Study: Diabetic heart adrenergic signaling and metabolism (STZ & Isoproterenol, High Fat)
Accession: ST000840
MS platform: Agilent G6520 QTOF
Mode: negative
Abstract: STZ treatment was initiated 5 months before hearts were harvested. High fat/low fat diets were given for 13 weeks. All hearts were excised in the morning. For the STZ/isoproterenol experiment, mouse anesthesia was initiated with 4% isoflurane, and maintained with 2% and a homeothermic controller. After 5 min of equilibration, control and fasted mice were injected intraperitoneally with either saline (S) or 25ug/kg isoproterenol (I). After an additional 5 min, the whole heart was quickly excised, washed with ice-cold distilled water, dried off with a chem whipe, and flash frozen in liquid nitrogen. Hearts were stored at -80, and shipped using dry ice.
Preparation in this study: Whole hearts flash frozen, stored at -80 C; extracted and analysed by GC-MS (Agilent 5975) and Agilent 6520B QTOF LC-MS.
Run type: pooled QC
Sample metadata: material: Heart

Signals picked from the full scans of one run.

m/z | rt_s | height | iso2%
889.528 | 1674 | 2.3e3 | -
462.238 | 1674 | 1.0e3 | -
275.094 | 1674 | 8.6e2 | -
908.501 | 1675 | 1.4e3 | -
480.288 | 1677 | 1.1e3 | -
437.249 | 1677 | 1.0e3 | -
293.163 | 1679 | 8.9e2 | -
750.513 | 1680 | 1.1e3 | -
579.114 | 1680 | 9.7e2 | -
380.959 | 1680 | 9.1e2 | -
681.132 | 1680 | 8.3e2 | -
833.553 | 1681 | 1.0e3 | -
791.539 | 1681 | 9.4e2 | -
949.487 | 1681 | 9.3e2 | -
560.454 | 1682 | 1.2e3 | -
197.796 | 1682 | 8.1e2 | -
773.124 | 1683 | 2.6e3 | -
943.476 | 1683 | 1.8e3 | -
577.113 | 1683 | 1.4e3 | -
369.224 | 1684 | 1.1e3 | -
938.968 | 1684 | 1.1e3 | -
539.120 | 1684 | 1.0e3 | -
285.083 | 1684 | 9.4e2 | -
312.892 | 1684 | 8.5e2 | -
968.515 | 1685 | 8.7e2 | -
748.481 | 1685 | 8.5e2 | -
775.124 | 1688 | 2.0e3 | -
575.094 | 1689 | 9.9e2 | -
866.550 | 1689 | 9.2e2 | -
965.479 | 1689 | 8.1e2 | -
367.227 | 1689 | 2.1e3 | -
699.451 | 1689 | 8.5e2 | -
776.125 | 1690 | 1.1e3 | -
833.557 | 1691 | 1.0e3 | -
391.270 | 1692 | 2.3e3 | -
907.498 | 1693 | 2.4e3 | -
967.511 | 1693 | 1.3e3 | -
116.954 | 1693 | 1.2e3 | -
589.147 | 1694 | 1.7e3 | 59
553.172 | 1694 | 1.2e3 | -
623.325 | 1695 | 1.7e3 | -
443.223 | 1695 | 8.1e2 | -
791.548 | 1696 | 1.1e3 | -
262.991 | 1697 | 1.0e3 | -
1188.709 | 1697 | 8.3e2 | -
603.937 | 1698 | 1.5e3 | -
257.911 | 1700 | 1.1e3 | -
872.497 | 1700 | 8.3e2 | -
640.182 | 1701 | 1.4e3 | -
332.256 | 1701 | 1.2e3 | -
820.535 | 1703 | 1.2e3 | -
820.437 | 1703 | 9.8e2 | -
639.184 | 1704 | 4.0e3 | -
463.125 | 1705 | 1.0e3 | -
773.487 | 1706 | 1.6e3 | -
711.914 | 1706 | 8.1e2 | -
820.530 | 1707 | 1.1e3 | -
1186.697 | 1708 | 2.4e3 | -
406.142 | 1708 | 1.1e3 | -
561.464 | 1709 | 1.2e3 | -
380.954 | 1709 | 8.2e2 | -
176.035 | 1710 | 1.4e3 | -
520.088 | 1711 | 8.5e2 | -
194.894 | 1712 | 8.2e2 | -
1159.953 | 1714 | 1.1e3 | -
925.486 | 1715 | 2.1e3 | -
971.471 | 1715 | 1.3e3 | -
289.045 | 1715 | 1.2e3 | -
482.233 | 1715 | 9.0e2 | -
765.500 | 1717 | 1.6e3 | -
697.148 | 1719 | 2.7e3 | -
1187.703 | 1721 | 1.7e3 | -
462.239 | 1721 | 1.1e3 | -
991.920 | 1721 | 9.7e2 | -
856.479 | 1722 | 3.3e3 | -
872.500 | 1722 | 8.2e2 | -
257.909 | 1723 | 8.8e2 | -
661.174 | 1724 | 1.4e3 | -
695.148 | 1726 | 4.0e3 | -
592.843 | 1726 | 1.7e3 | -
698.148 | 1726 | 1.3e3 | -
146.020 | 1726 | 9.2e2 | -
659.173 | 1727 | 4.1e3 | -
461.235 | 1727 | 1.9e3 | -
430.954 | 1727 | 8.3e2 | -
923.473 | 1729 | 2.9e3 | -
593.344 | 1730 | 1.2e3 | -
795.279 | 1730 | 8.1e2 | -
116.952 | 1731 | 9.1e2 | -
380.959 | 1732 | 8.2e2 | -
821.541 | 1732 | 8.1e2 | -
673.225 | 1733 | 1.6e3 | -
709.200 | 1733 | 1.5e3 | -
1185.694 | 1734 | 3.6e3 | -
958.197 | 1735 | 8.5e2 | -
711.200 | 1736 | 1.0e3 | -
777.509 | 1736 | 8.8e2 | -
112.044 | 1736 | 8.3e2 | -
853.242 | 1737 | 8.1e2 | -
838.504 | 1738 | 9.2e2 | -
768.517 | 1740 | 8.1e2 | -
857.483 | 1741 | 1.8e3 | -
837.507 | 1743 | 3.5e3 | -
198.943 | 1744 | 1.4e3 | -
592.340 | 1746 | 2.4e3 | -
461.239 | 1748 | 9.7e2 | -
795.523 | 1749 | 9.3e2 | -
820.538 | 1750 | 1.9e3 | -
820.436 | 1750 | 1.1e3 | -
866.548 | 1750 | 9.4e2 | -
282.238 | 1752 | 9.2e2 | -
256.223 | 1753 | 1.1e3 | -
430.956 | 1754 | 9.7e2 | -
327.217 | 1755 | 1.5e3 | -
983.963 | 1756 | 2.2e3 | -
793.531 | 1756 | 1.3e3 | -
248.959 | 1757 | 1.1e3 | -
959.940 | 1758 | 1.4e3 | -
780.475 | 1758 | 8.5e2 | -
232.913 | 1762 | 1.5e3 | -
389.291 | 1765 | 1.3e3 | -
265.136 | 1766 | 8.3e2 | -
644.478 | 1768 | 1.5e3 | -
777.513 | 1768 | 1.1e3 | -
768.516 | 1768 | 9.6e2 | -
846.482 | 1770 | 1.2e3 | -
796.281 | 1771 | 9.3e2 | -
600.216 | 1771 | 8.9e2 | -
889.526 | 1772 | 9.2e2 | -
327.218 | 1774 | 1.7e3 | -
872.516 | 1776 | 1.2e3 | -
233.031 | 1776 | 8.7e2 | -
248.961 | 1777 | 1.1e3 | -
693.946 | 1777 | 8.7e2 | -
845.526 | 1777 | 8.2e2 | -
938.967 | 1778 | 1.0e3 | -
227.190 | 1778 | 8.9e2 | -
247.037 | 1778 | 8.5e2 | -
329.272 | 1779 | 2.5e3 | -
330.963 | 1780 | 8.6e2 | -
833.254 | 1781 | 1.1e3 | -
784.462 | 1782 | 8.8e2 | -
177.030 | 1782 | 8.6e2 | -
795.282 | 1783 | 2.5e3 | -
259.908 | 1785 | 8.2e2 | -
794.281 | 1786 | 4.2e3 | -
422.213 | 1788 | 9.4e2 | -
872.532 | 1789 | 1.2e3 | -
700.473 | 1789 | 8.8e2 | -
208.060 | 1790 | 9.0e2 | -
825.571 | 1791 | 1.2e3 | -
232.911 | 1791 | 9.5e2 | -
407.138 | 1791 | 9.1e2 | -
796.283 | 1792 | 1.1e3 | -
284.253 | 1796 | 9.0e2 | -
811.492 | 1797 | 9.3e2 | -
380.957 | 1798 | 8.5e2 | -
726.521 | 1798 | 8.3e2 | -
670.499 | 1803 | 8.8e2 | -
776.523 | 1804 | 3.0e3 | -
780.467 | 1804 | 1.3e3 | -
769.480 | 1804 | 1.0e3 | -
232.910 | 1805 | 1.1e3 | -
247.035 | 1805 | 8.3e2 | -
832.549 | 1807 | 3.1e3 | -
995.976 | 1807 | 1.4e3 | -
407.139 | 1807 | 8.3e2 | -
817.564 | 1808 | 8.6e2 | -
897.561 | 1809 | 1.4e3 | -
442.118 | 1809 | 1.1e3 | -
802.515 | 1809 | 1.1e3 | -
866.545 | 1811 | 1.3e3 | -
766.516 | 1811 | 8.5e2 | -
227.191 | 1812 | 9.5e2 | -
833.552 | 1813 | 2.0e3 | -
198.943 | 1813 | 1.2e3 | -
248.962 | 1813 | 1.0e3 | -
865.546 | 1814 | 3.3e3 | -
256.223 | 1814 | 1.3e3 | -
780.475 | 1815 | 1.2e3 | -
770.489 | 1817 | 8.3e2 | -
699.464 | 1818 | 2.4e3 | -
593.347 | 1818 | 9.2e2 | -
766.504 | 1818 | 9.1e2 | -
849.523 | 1820 | 1.2e3 | -
285.086 | 1821 | 1.1e3 | -
289.044 | 1822 | 9.9e2 | -
257.911 | 1823 | 1.0e3 | -
309.211 | 1825 | 8.7e2 | -
284.254 | 1827 | 8.4e2 | -
779.461 | 1828 | 2.2e3 | -
1121.981 | 1829 | 8.9e2 | -
233.034 | 1829 | 8.1e2 | -
407.141 | 1831 | 9.7e2 | -
780.466 | 1833 | 1.0e3 | -
282.239 | 1834 | 9.6e2 | -
802.529 | 1836 | 1.1e3 | -
592.545 | 1837 | 1.0e3 | -
777.494 | 1838 | 9.7e2 | -
728.508 | 1838 | 9.1e2 | -
778.501 | 1838 | 8.3e2 | -
674.461 | 1839 | 1.2e3 | -
285.084 | 1842 | 1.0e3 | -
1159.960 | 1842 | 8.2e2 | -
620.573 | 1843 | 8.2e2 | -
732.503 | 1844 | 1.3e3 | -
208.059 | 1844 | 9.3e2 | -
890.534 | 1845 | 1.2e3 | -
256.224 | 1847 | 1.4e3 | -
814.508 | 1847 | 1.1e3 | -
177.032 | 1847 | 8.5e2 | -
770.503 | 1848 | 1.4e3 | -
805.466 | 1848 | 9.2e2 | -
804.456 | 1850 | 8.9e2 | -
801.524 | 1852 | 1.2e3 | -
309.207 | 1853 | 8.4e2 | -
673.455 | 1854 | 2.7e3 | -
802.523 | 1854 | 1.1e3 | -
247.034 | 1854 | 1.1e3 | -
830.473 | 1854 | 8.7e2 | -
256.223 | 1856 | 1.3e3 | -
778.513 | 1857 | 8.7e2 | -
233.030 | 1857 | 8.7e2 | -
769.490 | 1858 | 1.6e3 | -
701.478 | 1858 | 1.0e3 | -
812.504 | 1859 | 2.6e3 | -
593.341 | 1860 | 1.0e3 | -
695.437 | 1860 | 1.0e3 | -
889.539 | 1861 | 3.2e3 | -
804.445 | 1861 | 1.0e3 | -
792.539 | 1865 | 3.2e3 | -
629.524 | 1865 | 9.4e2 | -
797.520 | 1866 | 1.3e3 | -
728.501 | 1867 | 1.1e3 | -
745.474 | 1868 | 1.1e3 | -
146.019 | 1868 | 1.1e3 | -
233.033 | 1868 | 8.2e2 | -
327.218 | 1869 | 1.7e3 | -
600.212 | 1871 | 1.4e3 | -
331.251 | 1872 | 1.6e3 | -
465.105 | 1872 | 1.2e3 | -
724.477 | 1872 | 9.5e2 | -
873.562 | 1872 | 9.2e2 | -
751.506 | 1872 | 8.1e2 | -
699.471 | 1873 | 3.8e3 | -
247.030 | 1874 | 8.8e2 | -
758.539 | 1875 | 2.6e3 | -
813.505 | 1875 | 8.1e2 | -
805.457 | 1876 | 1.1e3 | -
838.524 | 1878 | 1.5e3 | -
732.497 | 1879 | 1.5e3 | -
407.137 | 1879 | 9.4e2 | -
700.479 | 1880 | 2.2e3 | -
136.927 | 1880 | 9.4e2 | -
674.459 | 1881 | 1.3e3 | -
248.961 | 1882 | 1.3e3 | -
768.502 | 1885 | 2.7e3 | -
759.537 | 1886 | 1.4e3 | -
289.046 | 1886 | 9.4e2 | -
316.865 | 1886 | 8.1e2 | -
797.518 | 1888 | 1.5e3 | -
769.501 | 1889 | 1.6e3 | -
465.107 | 1889 | 1.1e3 | -
329.233 | 1889 | 8.5e2 | -
787.497 | 1891 | 1.7e3 | -
116.955 | 1891 | 1.1e3 | -
744.525 | 1893 | 1.3e3 | -
289.044 | 1893 | 9.0e2 | -
1025.326 | 1894 | 1.1e3 | -
873.554 | 1894 | 1.0e3 | -
777.494 | 1895 | 9.5e2 | -
732.496 | 1897 | 1.3e3 | -
407.140 | 1899 | 1.2e3 | -
900.537 | 1899 | 1.2e3 | -
834.514 | 1900 | 1.2e3 | -
601.209 | 1900 | 8.2e2 | -
586.473 | 1900 | 8.1e2 | -
327.217 | 1901 | 2.0e3 | -
256.223 | 1901 | 1.2e3 | -
796.520 | 1902 | 3.6e3 | -
1023.325 | 1902 | 1.3e3 | -
227.189 | 1904 | 9.9e2 | -
593.542 | 1905 | 9.1e2 | -
316.864 | 1905 | 9.0e2 | -
767.508 | 1905 | 8.7e2 | -
592.338 | 1906 | 1.0e3 | -
899.534 | 1907 | 1.8e3 | -
732.489 | 1909 | 1.2e3 | -
479.157 | 1909 | 1.0e3 | -
804.446 | 1910 | 1.9e3 | -
864.535 | 1910 | 9.1e2 | -
406.141 | 1911 | 2.7e3 | -
873.560 | 1911 | 1.1e3 | -
247.031 | 1913 | 1.0e3 | -
745.448 | 1913 | 9.4e2 | -
331.250 | 1914 | 1.5e3 | -
728.499 | 1914 | 9.3e2 | -
1024.328 | 1916 | 1.1e3 | -
603.939 | 1916 | 8.4e2 | -
391.268 | 1916 | 8.1e2 | -
805.451 | 1918 | 1.2e3 | -
732.503 | 1918 | 1.1e3 | -
120.030 | 1918 | 8.7e2 | -
873.568 | 1919 | 9.7e2 | -
233.031 | 1919 | 9.2e2 | -
465.106 | 1922 | 1.3e3 | -
745.458 | 1922 | 9.1e2 | -
284.253 | 1922 | 8.8e2 | -
831.465 | 1924 | 9.8e2 | -
727.511 | 1925 | 1.0e3 | -
600.211 | 1926 | 1.3e3 | -
247.035 | 1926 | 9.9e2 | -
830.463 | 1927 | 1.6e3 | -
732.490 | 1927 | 1.3e3 | -
670.554 | 1929 | 8.2e2 | -
716.486 | 1930 | 9.8e2 | -
407.138 | 1931 | 1.1e3 | -
177.031 | 1931 | 8.7e2 | -
670.560 | 1931 | 8.7e2 | -
804.441 | 1932 | 1.4e3 | -
779.518 | 1932 | 9.2e2 | -
770.511 | 1933 | 1.1e3 | -
728.502 | 1934 | 1.1e3 | -
256.222 | 1935 | 1.3e3 | -
832.482 | 1935 | 8.8e2 | -
682.561 | 1935 | 8.5e2 | -
282.238 | 1936 | 9.7e2 | -
983.967 | 1938 | 1.6e3 | -
804.452 | 1938 | 9.3e2 | -
991.918 | 1938 | 8.7e2 | -
715.483 | 1939 | 3.9e3 | -
303.218 | 1943 | 1.3e3 | -
519.091 | 1945 | 8.2e2 | -
711.912 | 1945 | 8.1e2 | -
247.032 | 1946 | 1.0e3 | -
798.500 | 1947 | 1.0e3 | -
701.486 | 1947 | 9.1e2 | -
742.501 | 1948 | 1.4e3 | -
755.461 | 1951 | 1.5e3 | -
823.540 | 1951 | 1.3e3 | -
895.588 | 1953 | 1.6e3 | -
834.508 | 1953 | 9.3e2 | -
779.508 | 1953 | 8.8e2 | -
465.112 | 1954 | 1.2e3 | -
253.204 | 1954 | 9.9e2 | -
1121.981 | 1954 | 8.5e2 | -
808.549 | 1955 | 2.9e3 | -
938.964 | 1956 | 9.3e2 | -
741.497 | 1957 | 4.0e3 | -
798.508 | 1957 | 8.9e2 | -
789.502 | 1958 | 9.6e2 | -
592.841 | 1958 | 8.5e2 | -
248.960 | 1959 | 1.2e3 | -
825.518 | 1959 | 9.2e2 | -
802.519 | 1959 | 8.9e2 | -
233.030 | 1959 | 8.6e2 | -
745.459 | 1960 | 1.2e3 | -
781.470 | 1960 | 1.2e3 | -
727.514 | 1960 | 9.5e2 | -
327.220 | 1962 | 8.7e2 | -
809.552 | 1963 | 1.7e3 | -
841.545 | 1963 | 1.4e3 | -
728.508 | 1963 | 9.0e2 | -
854.539 | 1963 | 8.7e2 | -
282.236 | 1964 | 8.7e2 | -
593.547 | 1965 | 1.2e3 | -
751.497 | 1965 | 1.2e3 | -
726.506 | 1967 | 2.2e3 | -
233.034 | 1969 | 8.8e2 | -
682.561 | 1969 | 8.8e2 | -
285.085 | 1970 | 1.2e3 | -
603.935 | 1970 | 9.4e2 | -
785.553 | 1973 | 1.1e3 | -
282.239 | 1973 | 8.9e2 | -
732.476 | 1975 | 8.3e2 | -
824.520 | 1977 | 1.9e3 | 27
965.967 | 1977 | 1.5e3 | -
758.524 | 1979 | 1.4e3 | -
779.515 | 1979 | 8.5e2 | -
603.942 | 1980 | 8.4e2 | -
840.541 | 1981 | 2.4e3 | -
289.044 | 1981 | 1.2e3 | -
253.203 | 1981 | 8.3e2 | -
684.570 | 1982 | 9.0e2 | -
233.029 | 1982 | 8.3e2 | -
810.509 | 1983 | 1.2e3 | -
745.452 | 1983 | 1.2e3 | -
465.107 | 1984 | 1.1e3 | -
898.568 | 1985 | 8.1e2 | -
257.911 | 1987 | 8.3e2 | -
878.540 | 1987 | 8.2e2 | -
751.508 | 1988 | 1.4e3 | -
866.534 | 1988 | 1.3e3 | -
407.140 | 1989 | 9.6e2 | -
913.550 | 1991 | 1.9e3 | -
767.508 | 1991 | 9.1e2 | -
284.254 | 1991 | 8.4e2 | -
788.507 | 1994 | 1.0e3 | -
819.555 | 1994 | 9.9e2 | -
848.552 | 1995 | 4.5e3 | -
